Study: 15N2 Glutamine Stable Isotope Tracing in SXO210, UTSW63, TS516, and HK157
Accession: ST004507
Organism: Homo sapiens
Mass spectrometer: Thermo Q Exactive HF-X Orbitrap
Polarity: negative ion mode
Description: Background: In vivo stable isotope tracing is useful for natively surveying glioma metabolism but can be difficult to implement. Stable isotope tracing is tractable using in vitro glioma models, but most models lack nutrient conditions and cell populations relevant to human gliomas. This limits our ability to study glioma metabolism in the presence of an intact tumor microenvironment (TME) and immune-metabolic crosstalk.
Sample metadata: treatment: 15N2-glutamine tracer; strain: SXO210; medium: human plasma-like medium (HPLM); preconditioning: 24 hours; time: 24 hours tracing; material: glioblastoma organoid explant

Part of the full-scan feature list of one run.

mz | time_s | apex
312.291 | 67 | 7.7e6
282.280 | 67 | 3.1e6
309.280 | 67 | 1.6e6
329.248 | 67 | 1.6e6
283.352 | 67 | 1.3e6
126.017 | 67 | 1.3e6
239.059 | 67 | 1.2e6
283.273 | 67 | 1.0e6
516.029 | 67 | 9.9e5
352.997 | 67 | 9.4e5
417.322 | 67 | 9.0e5
499.364 | 67 | 8.9e5
281.248 | 68 | 6.9e7
311.169 | 68 | 3.8e7
325.184 | 68 | 3.0e7
265.148 | 68 | 2.2e7
339.200 | 68 | 2.0e7
297.153 | 68 | 1.9e7
163.061 | 68 | 1.0e7
305.248 | 68 | 6.8e6
116.928 | 68 | 4.0e6
293.179 | 68 | 3.7e6
327.233 | 68 | 3.2e6
89.043 | 68 | 2.2e6
307.264 | 68 | 1.6e6
284.260 | 68 | 1.4e6
223.028 | 68 | 1.1e6
139.007 | 68 | 9.5e5
367.358 | 68 | 9.4e5
209.085 | 68 | 8.8e5
183.012 | 68 | 8.0e5
311.975 | 68 | 7.8e5
96.960 | 68 | 7.4e5
323.169 | 68 | 6.9e5
309.153 | 68 | 6.8e5
283.264 | 69 | 1.7e8
94.981 | 69 | 4.8e7
303.233 | 69 | 1.6e7
279.233 | 69 | 1.1e7
255.230 | 69 | 2.8e6
309.174 | 69 | 2.2e6
87.045 | 69 | 1.4e6
249.153 | 69 | 1.1e6
351.221 | 69 | 1.1e6
353.200 | 69 | 1.1e6
267.233 | 69 | 1.0e6
225.272 | 69 | 1.0e6
337.205 | 69 | 9.0e5
149.009 | 69 | 7.9e5
218.986 | 69 | 7.1e5
299.026 | 69 | 6.6e5
94.981 | 70 | 4.8e7
253.217 | 70 | 9.8e6
96.970 | 70 | 3.7e6
269.248 | 70 | 3.1e6
301.217 | 70 | 2.5e6
773.533 | 70 | 1.6e6
421.226 | 70 | 1.5e6
277.217 | 70 | 1.0e6
164.061 | 70 | 9.6e5
846.587 | 70 | 9.4e5
255.233 | 71 | 2.2e8
105.960 | 71 | 9.1e6
236.096 | 71 | 5.6e6
165.041 | 71 | 3.8e6
746.513 | 71 | 1.9e6
772.529 | 71 | 1.9e6
346.033 | 71 | 1.5e6
790.539 | 71 | 1.0e6
98.967 | 71 | 9.4e5
816.576 | 71 | 7.9e5
844.607 | 71 | 6.6e5
321.210 | 71 | 6.5e5
94.981 | 72 | 4.8e7
750.545 | 72 | 1.4e7
227.202 | 72 | 9.8e6
748.529 | 72 | 6.0e6
774.545 | 72 | 5.1e6
241.217 | 72 | 3.3e6
766.540 | 72 | 3.1e6
722.513 | 72 | 2.9e6
819.595 | 72 | 1.7e6
297.243 | 72 | 1.6e6
764.524 | 72 | 1.1e6
848.603 | 72 | 8.9e5
332.174 | 72 | 8.5e5
790.561 | 72 | 7.5e5
271.228 | 72 | 7.5e5
225.274 | 72 | 7.1e5
299.201 | 73 | 1.7e6
776.562 | 73 | 1.7e6
255.308 | 73 | 1.6e6
225.186 | 73 | 1.4e6
778.577 | 73 | 1.3e6
753.565 | 73 | 6.9e5
758.571 | 73 | 6.9e5
72.993 | 73 | 6.5e5
255.155 | 74 | 1.4e6
91.022 | 74 | 1.0e6
165.058 | 74 | 9.7e5
